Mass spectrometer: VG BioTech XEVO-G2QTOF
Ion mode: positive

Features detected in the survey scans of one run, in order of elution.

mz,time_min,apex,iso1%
599.618,10.99,2.0e2,-
928.227,10.99,1.8e2,-
702.520,10.99,1.7e2,-
635.409,11.03,3.1e2,-
284.329,11.03,1.8e2,-
170.100,11.03,1.5e2,-
279.160,11.04,2.9e2,-
170.092,11.04,2.4e2,-
790.579,11.04,2.3e2,-
242.281,11.04,2.1e2,-
927.269,11.04,1.9e2,-
89.060,11.04,1.5e2,-
598.641,11.04,1.5e2,-
86.079,11.04,1.5e2,-
473.303,11.04,1.4e2,-
600.459,11.04,1.2e2,-
268.084,11.05,4.3e2,-
315.256,11.05,3.1e2,-
542.255,11.05,1.8e2,-
112.019,11.05,1.6e2,-
702.535,11.07,2.4e2,-
611.312,11.07,2.0e2,-
563.190,11.07,1.9e2,-
678.485,11.07,1.8e2,-
114.091,11.07,1.7e2,-
235.130,11.07,1.4e2,-
236.145,11.09,3.6e2,-
293.214,11.09,2.9e2,-
275.200,11.09,1.7e2,-
571.327,11.09,1.4e2,-
590.390,11.10,2.9e2,-
102.075,11.10,2.2e2,-
169.083,11.10,1.4e2,-
59.060,11.10,1.3e2,-
293.208,11.12,4.0e2,-
242.284,11.12,3.8e2,-
284.913,11.12,2.3e2,-
170.096,11.12,2.2e2,-
195.120,11.12,1.9e2,-
289.146,11.12,1.5e2,-
184.985,11.12,1.3e2,-
297.237,11.13,3.7e2,-
449.102,11.13,1.3e2,-
279.098,11.16,2.0e2,-
245.116,11.16,1.8e2,-
102.091,11.16,1.6e2,-
280.232,11.16,1.4e2,-
255.161,11.16,1.3e2,-
281.243,11.17,4.3e2,-
254.158,11.17,2.8e2,-
130.156,11.17,2.7e2,-
284.328,11.17,2.4e2,-
626.662,11.17,1.9e2,-
158.153,11.17,1.8e2,-
103.956,11.18,2.6e2,-
267.265,11.18,2.1e2,-
108.904,11.18,1.9e2,-
86.081,11.18,1.6e2,-
209.155,11.18,1.5e2,-
760.577,11.19,2.1e2,-
281.258,11.19,1.6e2,-
702.525,11.19,1.5e2,-
672.525,11.20,3.5e2,-
279.228,11.20,2.9e2,-
189.955,11.20,2.1e2,-
716.556,11.20,2.0e2,-
284.906,11.21,1.6e2,-
145.986,11.21,1.2e2,-
226.176,11.22,1.4e2,-
198.184,11.22,1.2e2,-
584.472,11.23,3.6e2,-
251.184,11.23,3.5e2,-
540.439,11.23,2.5e2,-
452.390,11.24,2.9e2,-
587.344,11.24,2.2e2,-
561.375,11.24,1.4e2,-
408.368,11.25,1.7e2,-
767.481,11.25,1.2e2,-
270.279,11.25,3.8e2,-
391.279,11.25,3.3e2,-
496.416,11.25,2.5e2,-
347.312,11.25,2.3e2,-
480.416,11.25,1.8e2,-
482.414,11.25,1.6e2,-
240.156,11.25,1.5e2,-
309.207,11.25,1.4e2,-
517.354,11.25,1.4e2,-
106.906,11.25,1.3e2,-
237.165,11.25,1.2e2,-
124.087,11.26,4.3e2,-
570.457,11.26,1.5e2,-
279.092,11.27,3.2e2,-
295.213,11.27,2.0e2,-
189.960,11.27,1.8e2,-
295.232,11.27,1.7e2,-
245.119,11.27,1.4e2,-
341.204,11.27,1.3e2,-
104.106,11.30,3.6e2,-
256.264,11.30,1.9e2,-
111.093,11.30,1.6e2,-
182.193,11.31,3.1e2,-
239.148,11.31,2.1e2,-
103.131,11.31,1.4e2,-
345.242,11.31,1.3e2,-
422.303,11.32,3.4e2,-
357.207,11.32,1.3e2,-
234.962,11.33,4.2e2,-
102.091,11.33,1.9e2,-
349.181,11.33,1.2e2,-
142.097,11.34,3.7e2,-
187.127,11.34,3.0e2,-
480.426,11.34,2.0e2,-
284.296,11.34,1.7e2,-
633.438,11.34,1.2e2,-
343.227,11.35,2.8e2,-
571.350,11.35,2.7e2,-
283.260,11.35,2.0e2,-
484.406,11.35,1.4e2,-
340.345,11.35,1.4e2,-
571.340,11.35,3.9e2,-
251.182,11.35,3.7e2,-
142.123,11.35,2.0e2,-
129.067,11.35,1.5e2,-
516.344,11.35,1.4e2,-
254.154,11.36,3.6e2,-
297.244,11.36,2.5e2,-
112.087,11.36,2.2e2,-
309.200,11.36,1.7e2,-
170.102,11.36,1.4e2,-
532.351,11.36,1.3e2,-
115.086,11.36,1.2e2,-
532.326,11.37,1.7e2,-
191.959,11.37,1.7e2,-
345.252,11.37,1.2e2,-
279.092,11.39,3.0e2,-
295.219,11.39,2.4e2,-
293.217,11.39,2.2e2,-
793.248,11.39,1.8e2,-
148.930,11.39,1.3e2,-
419.318,11.39,1.3e2,-
281.247,11.40,3.7e2,-
251.187,11.40,3.5e2,-
151.093,11.40,1.6e2,-
587.371,11.41,1.3e2,-
277.994,11.41,1.2e2,-
339.351,11.44,2.7e2,-
723.476,11.44,1.2e2,-
531.401,11.45,2.1e2,-
236.150,11.45,2.1e2,-
571.326,11.45,1.5e2,-
195.121,11.45,1.3e2,-
295.227,11.46,2.2e2,-
111.020,11.46,1.8e2,-
148.934,11.46,1.6e2,-
105.953,11.46,1.6e2,-
284.326,11.46,1.5e2,-
275.992,11.46,1.4e2,-
234.959,11.47,3.8e2,-
235.180,11.47,2.8e2,-
170.092,11.47,2.2e2,-
191.961,11.47,1.6e2,-
311.315,11.47,3.6e2,-
242.286,11.47,2.8e2,-
151.098,11.47,2.2e2,-
293.210,11.47,2.2e2,-
111.090,11.47,2.0e2,-
187.122,11.47,1.8e2,-
289.143,11.48,3.6e2,-
516.332,11.48,1.4e2,-
587.346,11.48,1.3e2,-
254.151,11.49,2.7e2,-
280.168,11.49,1.7e2,-
431.248,11.49,1.6e2,-
237.146,11.49,1.3e2,-
279.087,11.49,1.2e2,-
436.339,11.50,3.1e2,-
355.409,11.50,2.7e2,-
347.187,11.50,2.2e2,-
339.335,11.50,1.2e2,-
242.281,11.52,3.9e2,-
899.574,11.52,3.0e2,-
71.085,11.52,2.9e2,-
103.131,11.52,1.2e2,-
184.983,11.52,1.2e2,-
59.059,11.52,1.2e2,-
941.627,11.54,3.5e2,-
371.317,11.54,2.7e2,-
834.642,11.54,1.8e2,-
860.660,11.54,1.4e2,-
772.613,11.55,2.4e2,-
251.181,11.55,1.8e2,-
833.623,11.55,1.7e2,-
684.559,11.58,3.7e2,-
657.533,11.58,2.9e2,-
635.409,11.58,2.0e2,-
985.642,11.58,1.8e2,-
679.459,11.60,3.7e2,-
338.346,11.60,2.9e2,-
789.593,11.60,2.7e2,-
640.539,11.60,2.4e2,56
723.504,11.60,2.2e2,-
701.554,11.60,2.1e2,48
234.969,11.60,2.1e2,-
480.417,11.60,1.6e2,-
772.642,11.60,1.5e2,-
354.393,11.60,1.4e2,-
613.504,11.61,3.5e2,-
464.426,11.61,3.1e2,-
855.570,11.61,2.5e2,29
552.495,11.61,2.2e2,-
812.548,11.61,1.5e2,-
898.590,11.63,3.9e2,-
524.456,11.63,3.6e2,-
419.376,11.63,2.7e2,-
284.333,11.63,2.3e2,-
480.424,11.63,2.3e2,-
728.598,11.63,1.8e2,-
724.485,11.63,1.4e2,-
634.435,11.64,3.7e2,-
546.374,11.64,3.2e2,-
590.401,11.64,2.7e2,-
235.183,11.64,2.0e2,-
413.173,11.64,1.6e2,-
833.659,11.64,1.5e2,-
151.094,11.64,1.4e2,-
413.298,11.64,1.3e2,-
701.565,11.66,3.8e2,26
810.553,11.66,3.3e2,-
508.452,11.66,2.6e2,-
355.414,11.66,2.1e2,-
789.625,11.66,1.8e2,-
525.230,11.66,1.7e2,-
436.394,11.66,1.6e2,-
811.570,11.66,1.5e2,-
899.606,11.67,2.0e2,-
657.544,11.67,2.0e2,-
635.454,11.67,1.6e2,-
234.964,11.70,4.0e2,-
723.484,11.70,3.7e2,-
233.076,11.70,1.8e2,-
942.609,11.70,1.5e2,-
88.076,11.70,1.3e2,-
381.170,11.70,1.2e2,-
391.291,11.71,3.1e2,-
279.094,11.71,3.0e2,-
295.229,11.71,1.9e2,-
855.541,11.71,1.6e2,-
326.382,11.71,1.5e2,-
721.504,11.72,3.2e2,-
365.165,11.72,2.6e2,-
187.128,11.72,2.5e2,-
525.261,11.72,1.8e2,-
169.086,11.72,1.3e2,-
237.151,11.72,1.2e2,-
633.451,11.72,1.9e2,-
381.176,11.72,1.8e2,-
102.094,11.72,1.2e2,-
399.193,11.73,2.6e2,-
189.957,11.73,2.2e2,-
722.474,11.73,1.8e2,-
170.095,11.73,1.4e2,-
254.154,11.74,4.2e2,-
349.180,11.74,4.1e2,-
251.183,11.74,3.7e2,-
235.180,11.74,2.3e2,-
810.532,11.74,1.7e2,-
809.574,11.74,1.5e2,-
415.192,11.74,1.2e2,-
255.159,11.75,1.6e2,-
487.301,11.75,1.4e2,-
637.412,11.76,2.5e2,-
321.136,11.76,1.8e2,-
429.166,11.76,1.4e2,-
367.190,11.76,3.2e2,-
142.097,11.76,2.8e2,-
351.198,11.76,2.4e2,-
149.019,11.76,1.9e2,-
355.410,11.76,1.9e2,-
767.507,11.76,1.8e2,-
121.063,11.76,1.4e2,-
793.242,11.76,1.3e2,-
145.986,11.77,1.5e2,-
369.199,11.77,1.4e2,-
88.074,11.77,1.3e2,-
458.267,11.77,1.3e2,-
765.518,11.78,3.0e2,-
353.207,11.78,2.5e2,-
335.194,11.78,1.8e2,-
525.219,11.78,1.8e2,-
279.229,11.78,1.7e2,-
235.139,11.78,1.5e2,-
130.161,11.79,4.5e2,-
182.188,11.79,3.2e2,-
116.107,11.79,1.3e2,-
637.399,11.79,3.5e2,-
524.447,11.79,1.5e2,-
327.246,11.79,1.5e2,-
236.961,11.80,3.5e2,-
309.213,11.81,1.4e2,-
104.107,11.82,2.4e2,-
353.202,11.82,2.1e2,-
251.178,11.82,1.3e2,-
637.422,11.85,1.6e2,-
170.095,11.85,2.0e2,-
129.064,11.85,1.8e2,-
367.173,11.85,1.3e2,-
335.200,11.86,2.8e2,-
279.089,11.86,2.5e2,-
136.023,11.86,1.5e2,-
638.408,11.86,1.3e2,-
767.524,11.86,1.3e2,-
242.284,11.87,4.1e2,-
236.963,11.87,4.0e2,-
335.190,11.87,2.1e2,-
722.488,11.87,2.0e2,-
793.251,11.87,1.5e2,-
598.622,11.87,1.3e2,-
363.154,11.88,1.3e2,-
347.187,11.89,2.2e2,-
433.332,11.89,2.2e2,-
187.126,11.89,1.6e2,-
326.379,11.89,1.5e2,-
284.335,11.89,1.4e2,-
626.663,11.89,1.4e2,-
345.040,11.90,1.4e2,-
279.100,11.91,3.4e2,-
251.190,11.91,2.6e2,-
175.149,11.91,1.8e2,-
193.158,11.91,1.5e2,-
130.156,11.92,3.9e2,-
321.318,11.92,3.9e2,-
102.073,11.92,1.9e2,-
415.181,11.92,1.6e2,-
226.181,11.92,1.5e2,-
209.154,11.92,1.3e2,-
365.168,11.93,2.2e2,-
354.409,11.94,4.5e2,-
721.471,11.94,1.2e2,-
289.143,11.94,4.5e2,-
189.957,11.94,2.1e2,-
355.414,11.94,1.9e2,-
111.093,11.94,1.9e2,-
295.218,11.94,1.3e2,-
281.244,11.95,1.8e2,-
195.123,11.98,1.8e2,-
277.108,11.98,1.4e2,-
860.692,11.98,1.3e2,-
925.601,11.99,3.5e2,-
860.660,11.99,3.4e2,45
969.648,11.99,1.8e2,-
429.241,11.99,1.4e2,-
772.605,12.00,3.8e2,-
191.962,12.00,2.4e2,-
800.645,12.00,1.4e2,-
970.637,12.00,1.2e2,-
883.607,12.01,2.0e2,-
707.497,12.01,1.9e2,-
729.586,12.01,1.7e2,-
904.694,12.01,1.5e2,-
927.617,12.01,1.3e2,-
839.570,12.02,3.6e2,-
684.578,12.02,3.3e2,-
882.577,12.02,2.6e2,-
795.535,12.02,2.1e2,-
112.088,12.02,2.0e2,-
641.545,12.02,1.7e2,-
199.180,12.02,1.4e2,-
279.235,12.02,1.3e2,-
970.658,12.02,1.2e2,-
860.651,12.03,2.0e2,-
904.710,12.03,1.5e2,-
756.617,12.03,1.4e2,-
596.511,12.03,3.8e2,41
640.524,12.03,3.4e2,-
662.460,12.03,3.2e2,-
242.286,12.03,2.8e2,-
860.669,12.03,2.5e2,-
252.215,12.03,2.1e2,-
363.160,12.03,1.9e2,-
795.559,12.03,1.8e2,-
355.411,12.03,1.2e2,-
926.628,12.04,2.9e2,-
617.419,12.04,2.0e2,-
234.967,12.05,3.7e2,-
182.192,12.05,2.6e2,-
381.168,12.05,2.0e2,-
279.087,12.05,1.7e2,-
926.608,12.05,1.7e2,-
170.091,12.05,1.6e2,-
184.989,12.05,1.3e2,-
793.561,12.06,4.1e2,-
104.107,12.06,2.1e2,-
618.455,12.06,2.1e2,-
793.241,12.06,2.0e2,-
363.149,12.06,1.7e2,-
712.588,12.06,1.3e2,-
552.479,12.06,3.6e2,-
235.180,12.06,3.3e2,-
904.677,12.06,1.8e2,-
136.022,12.06,1.6e2,-
